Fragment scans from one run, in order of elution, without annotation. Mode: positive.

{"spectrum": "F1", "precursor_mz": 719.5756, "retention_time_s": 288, "ions": {"58.0670": 1, "97.0766": 1, "99.0921": 4, "125.0026": 1, "184.0724": 23, "301.1423": 7, "311.2657": 1, "313.2760": 2, "339.2946": 1, "441.2992": 23, "465.3398": 3, "467.3587": 1, "547.4712": 1, "604.5241": 1, "659.2574": 1, "701.5611": 6, "717.2758": 1, "719.5703": 100}}

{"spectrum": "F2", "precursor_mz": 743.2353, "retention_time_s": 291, "ions": {"59.0632": 8, "123.0929": 3, "184.0697": 2, "195.0007": 1, "262.1710": 4, "276.1986": 1, "339.2831": 1, "340.2939": 1, "394.2710": 1, "413.2731": 1, "441.2107": 2, "560.4600": 3, "560.5077": 1, "584.4814": 4, "602.4725": 3, "602.5014": 3, "628.5212": 1, "661.2872": 1, "665.1929": 2, "725.5000": 7, "725.5424": 1, "743.2434": 100}}

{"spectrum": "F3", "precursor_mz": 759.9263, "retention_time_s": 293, "ions": {"138.0518": 11, "168.0673": 12, "184.0744": 18, "204.0879": 23, "252.2668": 9, "262.1761": 12, "264.2662": 25, "274.0902": 50, "292.1045": 27, "366.1426": 41, "520.5057": 65, "538.5311": 10, "600.5207": 7, "601.5059": 7, "614.3859": 18, "618.5179": 26, "657.2137": 28, "657.2505": 22, "682.5675": 19, "702.5173": 9, "750.9290": 23, "759.9271": 100}}

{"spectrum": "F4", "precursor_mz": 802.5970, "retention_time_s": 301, "ions": {"184.0712": 13, "505.3575": 1, "697.5551": 1, "744.5546": 1, "784.5817": 11, "785.5243": 1, "800.0318": 1, "802.5891": 100}}

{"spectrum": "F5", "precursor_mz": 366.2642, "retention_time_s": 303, "ions": {"88.1132": 100, "279.0918": 2, "284.2956": 3, "366.2674": 31}}

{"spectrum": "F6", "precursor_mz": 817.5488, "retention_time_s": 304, "ions": {"163.1116": 4, "219.1733": 17, "346.1725": 2, "364.1869": 5, "470.2274": 9, "503.2972": 1, "526.2940": 10, "576.2708": 4, "582.3633": 1, "632.3338": 11, "638.4460": 1, "670.3780": 1, "688.3945": 43, "697.5296": 1, "713.4857": 2, "744.4568": 24, "757.5203": 1, "799.5669": 1, "800.5212": 13, "817.5455": 100}}

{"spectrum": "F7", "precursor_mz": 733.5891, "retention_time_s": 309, "ions": {"184.0730": 29, "301.1403": 6, "455.3163": 20, "548.4808": 8, "592.4460": 2, "592.5149": 2, "675.5438": 100, "733.5815": 43}}

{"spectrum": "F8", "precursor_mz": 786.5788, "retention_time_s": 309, "ions": {"184.0726": 16, "645.5443": 3, "701.4940": 3, "728.5226": 97, "768.5605": 4, "786.5748": 100}}

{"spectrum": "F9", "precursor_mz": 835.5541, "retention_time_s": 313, "ions": {"184.0735": 3, "219.1734": 6, "308.1234": 4, "336.1867": 1, "364.1855": 14, "492.4825": 1, "493.4828": 1, "526.2939": 7, "582.3474": 7, "688.3976": 3, "744.4597": 2, "750.4832": 2, "750.5201": 2, "772.4944": 1, "775.5030": 2, "776.5560": 2, "777.5791": 35, "778.5101": 1, "817.5720": 1, "835.5567": 100}}

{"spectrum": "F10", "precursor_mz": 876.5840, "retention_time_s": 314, "ions": {"59.0626": 1, "184.0738": 1, "311.2585": 1, "577.5168": 7, "599.5035": 17, "603.5282": 3, "622.4176": 1, "693.4656": 1, "818.6134": 4, "859.5297": 3, "876.5820": 100}}

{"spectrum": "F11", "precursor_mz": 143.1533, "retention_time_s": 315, "ions": {"59.0627": 10, "60.0474": 3, "83.0000": 1, "84.0839": 6, "101.1086": 12, "102.0904": 4, "143.1548": 100}}

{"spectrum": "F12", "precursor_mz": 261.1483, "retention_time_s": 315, "ions": {"95.0829": 6, "98.9766": 100, "99.9814": 28, "134.1120": 20, "137.0976": 27, "141.0062": 20, "159.0274": 43}}

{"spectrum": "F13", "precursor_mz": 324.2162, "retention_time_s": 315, "ions": {"86.0967": 4, "139.0155": 5, "149.0243": 59, "199.1443": 3, "205.0864": 23, "223.1089": 11, "279.1601": 54, "282.1875": 7, "307.1427": 5, "324.2140": 100}}

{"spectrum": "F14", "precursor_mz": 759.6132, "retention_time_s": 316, "ions": {"184.0730": 20, "363.2891": 2, "364.2945": 3, "573.4843": 2, "574.4791": 2, "574.5025": 3, "618.5135": 5, "699.5364": 2, "701.5590": 100, "759.6022": 28}}

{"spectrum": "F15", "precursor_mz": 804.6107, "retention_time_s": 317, "ions": {"184.0720": 13, "185.0722": 1, "186.0807": 1, "339.2868": 2, "340.2898": 2, "385.2822": 1, "386.2744": 1, "413.2642": 4, "414.2643": 3, "663.4943": 1, "704.5207": 2, "786.4974": 1, "786.5899": 1, "801.9777": 1, "804.6011": 100}}

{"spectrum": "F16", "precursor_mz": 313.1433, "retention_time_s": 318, "ions": {"91.0550": 81, "121.0294": 6, "149.0230": 100, "177.1596": 4, "205.0840": 39, "239.0730": 12, "267.2575": 6, "296.1296": 5, "296.1818": 4, "313.1451": 52}}

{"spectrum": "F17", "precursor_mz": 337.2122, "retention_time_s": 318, "ions": {"59.0625": 100, "236.1410": 4, "279.0915": 11, "337.2124": 58}}

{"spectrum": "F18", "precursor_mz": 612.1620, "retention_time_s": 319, "ions": {"207.0326": 15, "223.0639": 13, "223.0805": 3, "265.0162": 7, "267.0027": 10, "281.0499": 100, "297.0834": 51, "299.0555": 3, "355.0705": 64, "371.0846": 2, "371.1077": 6, "373.0726": 6, "373.0921": 5, "457.0133": 2, "595.1310": 21, "612.1609": 90}}

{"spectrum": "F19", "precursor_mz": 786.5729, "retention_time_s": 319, "ions": {"184.0734": 18, "627.5314": 4, "645.5482": 14, "726.5164": 2, "728.5229": 100, "786.5704": 91}}

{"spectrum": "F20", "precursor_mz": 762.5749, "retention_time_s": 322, "ions": {"184.0740": 14, "704.5243": 100, "762.5764": 28}}

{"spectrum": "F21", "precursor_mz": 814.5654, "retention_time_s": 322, "ions": {"184.0728": 7, "337.2761": 5, "339.2892": 65, "361.2740": 44, "363.3009": 5, "389.3093": 2, "625.5206": 3, "629.5591": 3, "638.3732": 1, "729.5302": 1, "755.5516": 2, "756.5480": 15, "761.5067": 2, "779.5060": 5, "779.5370": 4, "780.5360": 1, "796.5781": 3, "797.5363": 26, "814.5739": 100}}

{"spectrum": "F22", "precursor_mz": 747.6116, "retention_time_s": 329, "ions": {"184.0729": 19, "301.1385": 2, "575.5033": 12, "689.5576": 100, "730.5385": 3, "747.6023": 24}}

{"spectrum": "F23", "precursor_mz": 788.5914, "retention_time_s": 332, "ions": {"184.0725": 13, "730.5373": 100, "788.5927": 23}}

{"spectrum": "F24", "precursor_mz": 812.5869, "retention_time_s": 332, "ions": {"184.0738": 11, "339.2892": 3, "340.2893": 2, "341.2960": 2, "625.5125": 9, "626.5235": 13, "627.5267": 71, "754.5369": 100}}

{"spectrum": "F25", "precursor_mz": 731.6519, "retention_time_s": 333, "ions": {"86.0973": 3, "125.0003": 7, "184.0735": 100, "185.0762": 44, "495.3272": 3, "729.2061": 11}}

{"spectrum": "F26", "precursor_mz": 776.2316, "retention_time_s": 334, "ions": {"184.0731": 15, "223.0644": 4, "267.0008": 5, "281.0507": 13, "297.0829": 4, "341.0213": 11, "355.0685": 28, "371.0999": 29, "415.0469": 3, "429.0924": 12, "445.1239": 15, "503.1045": 12, "519.1487": 4, "576.4948": 2, "593.4590": 8, "717.4390": 5, "718.5393": 48, "725.1802": 2, "730.5380": 32, "731.5295": 2, "741.1921": 14, "776.2357": 100}}

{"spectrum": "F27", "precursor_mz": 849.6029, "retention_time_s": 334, "ions": {"86.0614": 2, "184.0747": 6, "250.2579": 4, "507.4950": 8, "525.5004": 3, "550.4910": 3, "550.5223": 2, "576.5229": 2, "578.5255": 4, "649.5224": 100, "650.5188": 7, "704.5163": 5, "731.5453": 19, "762.4465": 5, "831.5913": 4, "831.6204": 5, "832.5516": 42}}

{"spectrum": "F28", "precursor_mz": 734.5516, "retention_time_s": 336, "ions": {"184.0724": 11, "185.0750": 4, "186.0772": 4, "187.0799": 1, "549.4878": 15, "593.4713": 1, "593.5186": 1, "719.5331": 1, "731.5546": 1, "734.5515": 100}}

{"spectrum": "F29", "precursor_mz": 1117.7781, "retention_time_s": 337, "ions": {"184.0725": 2, "547.4792": 2, "569.4628": 3, "570.4583": 2, "693.4474": 9, "694.4346": 4, "694.4639": 3, "704.5549": 5, "718.5422": 3, "726.5170": 2, "730.5443": 10, "731.5532": 4, "740.5107": 3, "741.5151": 2, "741.5385": 2, "752.5224": 92, "753.5273": 42, "764.5220": 3, "776.5314": 2, "780.5906": 3, "802.5440": 2, "1117.7872": 100}}

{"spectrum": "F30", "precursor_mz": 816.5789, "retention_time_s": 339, "ions": {"184.0734": 10, "185.0763": 2, "311.2565": 2, "337.2749": 6, "339.2883": 71, "363.2894": 55, "365.3080": 7, "391.3196": 4, "476.3168": 2, "600.5093": 8, "626.5276": 1, "627.5309": 7, "731.5562": 2, "757.5621": 9, "758.5604": 49, "763.5181": 2, "781.5401": 12, "799.5472": 36, "816.5825": 100}}

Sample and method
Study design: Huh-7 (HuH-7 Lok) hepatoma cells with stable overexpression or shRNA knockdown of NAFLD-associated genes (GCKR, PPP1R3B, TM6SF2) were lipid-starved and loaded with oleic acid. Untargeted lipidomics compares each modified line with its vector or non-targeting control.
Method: positive mode QTOF lipidomics
Run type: pooled QC
Project: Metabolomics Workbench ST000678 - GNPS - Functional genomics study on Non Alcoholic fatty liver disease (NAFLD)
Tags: Metabolomics Workbench, ST000678, MS analysis
